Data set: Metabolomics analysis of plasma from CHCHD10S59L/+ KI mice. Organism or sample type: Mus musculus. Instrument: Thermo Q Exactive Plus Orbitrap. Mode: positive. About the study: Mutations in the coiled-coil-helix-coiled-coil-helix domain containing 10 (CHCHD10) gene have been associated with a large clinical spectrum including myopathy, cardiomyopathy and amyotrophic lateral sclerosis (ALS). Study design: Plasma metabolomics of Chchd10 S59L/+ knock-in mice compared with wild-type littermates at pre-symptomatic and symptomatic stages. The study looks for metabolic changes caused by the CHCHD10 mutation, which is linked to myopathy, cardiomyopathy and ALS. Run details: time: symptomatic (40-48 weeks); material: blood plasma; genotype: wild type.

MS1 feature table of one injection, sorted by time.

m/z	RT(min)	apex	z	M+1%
278.187	7.91	3.0e5	1	18
706.468	7.92	5.7e5	1	39
690.473	7.93	2.3e6	1	44
61.041	7.93	4.4e5	-	-
702.435	7.93	3.6e5	1	43
700.456	7.93	1.4e6	-	-
716.428	7.93	1.0e6	1	36
758.572	7.94	3.1e5	1	52
114.092	7.95	4.4e5	1	8
701.459	7.95	5.4e5	-	-
61.041	7.96	4.8e5	-	-
702.472	7.98	5.4e5	1	38
758.573	7.98	3.5e5	1	50
61.041	7.99	5.3e5	-	-
674.442	7.99	1.1e6	1	42
672.426	7.99	4.9e5	1	43
698.440	7.99	3.0e5	-	-
706.504	7.99	3.1e5	1	44
744.447	8.01	2.9e5	-	-
106.087	8.02	1.7e6	-	-
88.076	8.02	1.5e6	-	-
194.139	8.02	5.9e5	1	11
546.284	8.02	3.4e5	1	32
86.061	8.03	1.1e6	-	-
104.080	8.03	6.7e5	-	-
788.546	8.03	3.8e5	-	-
70.066	8.03	3.5e5	-	-
88.076	8.05	1.4e6	1	7
664.420	8.05	8.5e5	1	36
313.213	8.05	3.4e5	-	-
716.452	8.05	9.1e5	1	41
734.499	8.05	5.9e5	1	46
104.079	8.06	1.4e6	-	-
104.080	8.06	1.4e6	-	-
59.074	8.06	4.1e5	-	-
59.074	8.07	7.4e5	-	-
59.074	8.11	7.1e5	-	-
243.184	8.11	5.7e5	-	-
207.207	8.11	4.4e5	-	-
223.989	8.11	4.2e5	-	-
718.467	8.12	4.3e5	1	42
61.041	8.13	7.3e5	-	-
519.392	8.13	3.2e5	-	-
83.061	8.14	1.3e6	-	-
686.440	8.15	5.4e5	1	36
307.202	8.15	3.6e5	-	-
700.397	8.15	3.1e5	-	-
702.412	8.15	4.0e5	-	-
672.424	8.16	2.3e6	1	32
688.397	8.16	1.8e6	1	39
674.442	8.16	1.0e6	1	44
126.092	8.16	4.4e5	-	-
684.424	8.16	4.0e5	1	33
88.076	8.16	1.4e6	-	-
143.118	8.16	3.9e5	-	-
106.087	8.17	1.6e6	-	-
692.452	8.18	1.2e6	1	38
76.077	8.20	3.2e5	-	-
489.381	8.20	7.3e5	1	36
678.473	8.20	6.2e5	1	44
702.436	8.20	3.2e5	1	41
525.191	8.20	2.9e5	-	-
304.213	8.22	3.4e5	-	-
154.098	8.22	7.1e5	-	-
224.044	8.22	2.8e5	-	-
208.070	8.23	3.6e5	-	-
594.415	8.24	5.1e5	1	36
746.463	8.25	4.9e5	-	-
104.071	8.25	4.9e5	-	-
688.457	8.25	1.5e6	1	42
680.452	8.25	1.1e6	1	36
676.457	8.25	5.2e5	1	36
807.641	8.25	3.4e5	1	49
470.300	8.25	3.1e5	1	25
448.318	8.26	7.8e5	-	-
262.129	8.26	4.2e5	-	-
676.421	8.26	4.7e5	-	-
100.076	8.28	4.1e5	-	-
61.041	8.28	5.0e5	-	-
706.468	8.29	1.9e6	1	40
636.389	8.29	1.8e6	1	36
660.426	8.29	1.1e6	1	42
280.140	8.29	3.8e5	-	-
224.113	8.29	3.6e5	-	-
146.118	8.30	6.3e5	-	-
650.405	8.30	6.9e5	1	39
688.419	8.32	1.2e6	1	40
744.448	8.32	2.8e5	-	-
686.442	8.34	4.1e5	-	-
704.392	8.34	5.8e5	1	38
646.410	8.35	2.1e6	1	35
690.437	8.35	1.2e6	1	42
184.074	8.35	9.6e5	1	6
684.411	8.35	5.3e5	1	38
835.669	8.35	3.8e5	1	42
662.429	8.35	2.3e6	1	36
648.425	8.35	6.7e5	1	38
678.436	8.35	6.4e5	-	-
678.472	8.35	4.8e5	-	-
187.108	8.36	9.3e5	1	10
674.381	8.36	7.0e5	1	36
760.478	8.36	3.2e5	-	-
114.067	8.37	4.8e5	-	-
704.452	8.38	1.3e6	1	41
650.441	8.38	1.2e6	-	-
658.408	8.38	1.0e6	1	39
799.672	8.38	7.0e5	-	-
809.656	8.38	5.4e5	1	52
758.572	8.39	4.5e5	1	58
786.604	8.39	3.4e5	1	39
800.675	8.39	3.6e5	-	-
651.444	8.39	4.4e5	1	27
674.441	8.40	9.3e5	1	39
114.092	8.41	5.7e5	-	-
785.656	8.43	1.1e6	1	52
674.405	8.44	6.2e5	-	-
827.667	8.46	3.8e5	-	-
702.436	8.47	4.5e5	1	40
692.452	8.47	3.5e5	1	37
566.383	8.48	8.3e5	1	39
61.041	8.48	5.3e5	-	-
208.118	8.48	3.1e5	-	-
718.431	8.48	7.9e5	1	44
434.302	8.48	4.0e5	1	24
662.405	8.48	1.3e6	1	35
783.640	8.48	3.7e5	1	45
682.408	8.48	3.4e5	1	33
86.061	8.49	5.4e5	-	-
162.138	8.50	6.2e5	-	-
131.090	8.50	4.9e5	-	-
74.061	8.50	2.1e6	1	4
61.041	8.51	6.0e5	-	-
161.131	8.51	5.8e5	-	-
58.066	8.51	4.8e5	-	-
101.060	8.51	4.6e5	-	-
672.426	8.51	3.8e5	-	-
102.056	8.52	1.6e6	-	-
114.092	8.52	5.2e5	-	-
195.123	8.52	2.8e5	-	-
88.076	8.52	1.5e6	-	-
654.376	8.52	3.3e5	1	31
124.087	8.52	3.3e5	-	-
238.111	8.52	2.8e5	-	-
648.425	8.52	2.1e6	1	41
580.399	8.53	4.6e5	1	36
662.437	8.53	3.2e5	-	-
86.061	8.53	5.4e5	-	-
112.076	8.54	6.2e5	-	-
83.061	8.54	1.2e6	-	-
645.401	8.55	7.2e5	-	-
757.625	8.55	4.2e5	1	46
623.418	8.55	2.2e6	1	40
704.416	8.56	9.9e5	1	35
714.377	8.56	3.2e5	1	29
648.389	8.58	1.0e6	1	34
698.403	8.58	3.0e5	-	-
732.447	8.58	5.7e5	1	37
144.102	8.58	5.5e5	-	-
705.593	8.58	3.7e5	1	44
522.357	8.58	3.7e5	1	27
808.573	8.59	4.2e5	1	58
638.405	8.60	7.7e5	-	-
639.412	8.60	7.7e5	1	39
622.410	8.61	2.3e6	-	-
61.041	8.62	5.3e5	-	-
86.061	8.62	5.6e5	1	6
114.092	8.64	4.7e5	-	-
305.162	8.64	3.9e5	-	-
634.410	8.65	1.8e6	1	37
660.389	8.65	4.9e5	1	45
636.425	8.65	4.3e5	1	32
611.416	8.65	3.8e5	1	43
731.609	8.66	7.5e5	1	49
718.432	8.67	4.4e5	1	39
729.593	8.68	1.0e6	1	42
624.389	8.69	6.8e5	1	38
358.209	8.69	2.8e5	1	19
84.082	8.69	7.3e5	-	-
548.336	8.71	4.0e5	1	28
525.191	8.71	1.3e6	-	-
679.440	8.71	5.6e5	-	-
61.041	8.71	5.6e5	-	-
173.129	8.72	3.7e5	-	-
678.437	8.73	1.4e6	-	-
650.441	8.74	9.0e5	1	37
526.195	8.74	3.6e5	-	-
634.373	8.74	9.5e5	-	-
632.394	8.74	6.6e5	1	37
648.424	8.74	5.5e5	-	-
202.119	8.74	4.4e5	-	-
722.462	8.75	2.9e5	-	-
127.051	8.75	4.9e5	-	-
552.367	8.76	1.3e6	1	32
524.336	8.76	6.9e5	1	28
635.377	8.76	3.3e5	-	-
61.041	8.77	5.7e5	-	-
86.061	8.77	5.2e5	-	-
636.425	8.77	3.7e5	1	42
726.562	8.79	5.3e5	1	23
98.985	8.79	3.7e5	-	-
184.074	8.79	1.6e6	1	6
741.533	8.79	9.9e5	1	45
725.559	8.80	1.2e6	-	-
125.000	8.80	4.0e5	-	-
494.325	8.81	8.5e5	1	27
660.388	8.81	3.4e5	1	40
676.361	8.81	3.2e5	1	42
680.451	8.81	2.8e5	-	-
610.374	8.82	6.5e5	1	35
61.041	8.82	5.8e5	-	-
666.472	8.83	1.5e6	1	40
118.062	8.83	1.3e6	-	-
723.544	8.83	4.2e5	1	43
720.446	8.83	3.4e5	1	43
124.040	8.84	3.7e5	-	-
660.365	8.85	8.2e5	-	-
644.392	8.85	9.5e5	1	40
608.394	8.86	1.2e6	1	32
61.041	8.86	5.6e5	-	-
112.076	8.86	5.2e5	-	-
661.369	8.86	2.9e5	1	32
634.410	8.86	2.8e5	1	51
628.360	8.86	4.4e5	1	28
644.335	8.86	3.0e5	1	38
71.069	8.88	2.9e5	-	-
204.098	8.89	1.4e6	1	9
624.389	8.90	4.6e5	1	30
636.389	8.90	1.7e6	1	36
650.441	8.90	5.2e5	1	32
638.276	8.90	5.0e5	1	41
61.041	8.91	6.2e5	-	-
117.068	8.92	4.6e5	-	-
675.546	8.92	1.2e6	1	40
622.373	8.93	4.0e5	1	31
680.416	8.93	3.8e5	1	37
666.435	8.93	2.8e5	-	-
658.410	8.93	4.4e5	1	43
548.336	8.93	3.7e5	1	34
664.457	8.93	3.3e5	-	-
116.059	8.94	4.7e5	-	-
706.431	8.95	3.8e5	1	43
621.398	8.95	1.2e6	-	-
186.113	8.97	1.1e6	1	12
524.336	8.97	1.0e6	1	30
416.112	8.97	3.2e5	-	-
302.208	8.97	3.7e5	1	15
106.050	8.97	1.9e6	1	4
59.061	8.97	3.1e5	-	-
60.045	8.98	6.6e5	-	-
112.076	8.98	4.9e5	-	-
88.040	8.98	3.1e5	-	-
692.416	9.00	8.8e5	1	36
666.400	9.00	3.5e5	1	43
261.145	9.00	3.6e5	1	15
173.093	9.02	4.2e5	-	-
618.379	9.03	4.5e5	-	-
606.415	9.03	4.2e5	1	37
344.219	9.04	8.0e5	-	-
664.421	9.04	5.7e5	1	40
803.558	9.04	4.3e5	1	55
276.181	9.05	3.4e5	-	-
648.389	9.05	3.4e5	1	36
632.335	9.06	3.1e5	1	29
616.360	9.07	3.4e5	1	37
112.076	9.07	4.8e5	-	-
157.098	9.08	8.8e5	1	5
652.457	9.09	3.1e5	-	-
86.061	9.11	6.6e5	-	-
132.066	9.11	1.9e6	1	6
606.378	9.11	8.7e5	1	31
622.373	9.12	1.2e6	-	-
166.087	9.12	6.2e5	1	12
622.410	9.12	6.2e5	1	34
61.041	9.12	5.8e5	-	-
608.467	9.13	1.8e6	1	37
623.377	9.13	4.3e5	-	-
190.083	9.14	5.6e5	-	-
112.076	9.15	5.3e5	-	-
552.404	9.15	6.3e5	1	28
580.398	9.15	4.0e5	1	39
634.374	9.17	2.8e5	1	37
703.541	9.17	5.5e5	1	45
636.425	9.17	3.3e5	1	40
570.357	9.18	3.2e5	1	39
290.161	9.20	2.8e5	-	-
511.176	9.21	5.6e5	1	30
594.451	9.21	3.1e5	1	40
72.082	9.21	1.8e6	1	5
247.141	9.21	3.8e5	-	-
694.431	9.22	3.9e5	-	-
680.416	9.22	3.6e5	-	-
497.160	9.22	3.3e5	-	-
148.133	9.23	8.8e5	1	9
606.451	9.24	1.0e6	1	38
636.389	9.24	5.9e5	1	37
550.388	9.25	1.6e6	1	30
618.340	9.25	3.1e5	1	38
508.377	9.26	5.2e5	1	30
144.102	9.26	2.1e6	1	9
538.388	9.26	1.2e6	1	31
590.323	9.27	6.6e5	1	38
606.297	9.28	7.8e5	1	35
580.435	9.29	1.8e6	1	34
130.050	9.30	9.8e5	1	6
84.045	9.30	6.0e5	-	-
61.041	9.31	5.7e5	-	-
102.056	9.31	5.0e5	-	-
344.230	9.31	1.0e6	1	15
70.066	9.31	4.2e5	-	-
748.479	9.31	3.8e5	1	37
624.426	9.32	6.4e5	1	45
434.303	9.32	2.9e5	1	33
168.066	9.33	3.1e5	-	-
582.297	9.33	1.3e6	1	30
566.323	9.33	1.2e6	1	28
548.373	9.34	1.2e6	1	31
536.373	9.35	3.7e5	1	36
566.383	9.35	3.1e5	-	-
98.985	9.35	6.9e5	-	-
76.040	9.36	2.8e5	-	-
506.362	9.36	7.1e5	-	-
125.000	9.37	8.0e5	-	-
602.350	9.37	3.7e5	-	-
507.365	9.37	2.9e5	-	-
76.040	9.38	4.7e5	-	-
584.313	9.38	3.0e5	1	30
578.419	9.38	1.4e6	1	32
608.394	9.38	1.2e6	1	34
666.400	9.38	7.4e5	1	37
632.394	9.38	4.9e5	1	33
566.419	9.38	4.1e5	1	32
72.082	9.41	7.8e5	-	-
618.378	9.41	7.6e5	1	36
653.387	9.41	3.8e5	1	24
162.113	9.41	3.1e5	-	-
152.071	9.43	6.4e5	1	11
61.041	9.43	5.9e5	-	-
652.384	9.43	1.0e6	-	-
504.346	9.43	3.3e5	-	-
638.276	9.44	2.1e6	1	34
83.061	9.44	1.1e6	-	-
652.420	9.44	3.1e5	1	38
596.372	9.45	4.5e5	1	34
60.045	9.46	3.8e5	-	-
70.066	9.46	4.2e5	-	-
145.050	9.47	1.3e6	-	-
72.082	9.47	7.4e5	-	-
58.066	9.47	6.7e5	-	-
131.090	9.47	5.1e5	-	-
498.163	9.47	3.3e5	-	-
246.109	9.47	3.1e5	-	-
480.346	9.48	2.3e6	1	27
144.102	9.48	1.2e6	-	-
74.097	9.48	8.2e5	-	-
86.061	9.48	6.2e5	-	-
720.447	9.49	7.9e5	1	40
61.041	9.49	7.0e5	-	-
596.394	9.49	6.0e5	1	28
83.061	9.49	1.1e6	-	-
58.066	9.49	1.2e6	-	-
60.082	9.49	3.6e5	-	-
59.074	9.50	7.3e5	-	-
112.076	9.50	6.5e5	-	-
100.112	9.50	4.3e5	-	-
144.102	9.50	1.6e6	1	12
102.092	9.50	6.1e5	-	-
282.101	9.50	3.6e5	-	-
226.105	9.50	3.2e5	-	-
407.240	9.51	8.0e5	1	27
102.092	9.52	6.6e5	-	-
122.097	9.52	1.8e6	-	-
223.989	9.52	4.2e5	-	-
433.128	9.52	3.4e5	-	-
141.010	9.52	2.8e5	-	-
184.986	9.53	3.5e5	-	-
303.885	9.53	2.8e5	-	-
104.108	9.53	1.7e6	-	-
133.061	9.53	9.7e5	-	-
502.329	9.53	7.7e5	-	-
497.160	9.53	1.0e6	-	-
203.114	9.53	5.7e5	-	-
723.458	9.53	5.0e5	-	-
652.384	9.53	4.3e5	1	42
619.258	9.53	4.2e5	1	36
170.118	9.53	3.3e5	-	-
223.053	9.53	3.2e5	-	-
508.341	9.54	1.0e6	1	30
588.344	9.54	3.2e5	-	-
150.128	9.54	2.9e5	-	-
106.087	9.54	1.4e6	-	-
83.061	9.55	9.2e5	-	-
158.154	9.56	3.9e5	-	-
144.066	9.56	1.4e6	-	-
552.393	9.57	9.0e5	-	-
606.297	9.58	2.3e6	1	39
74.097	9.58	5.5e5	-	-
535.300	9.58	8.0e5	-	-
83.061	9.58	7.4e5	-	-
568.699	9.58	3.1e5	-	-
496.059	9.58	3.0e5	-	-
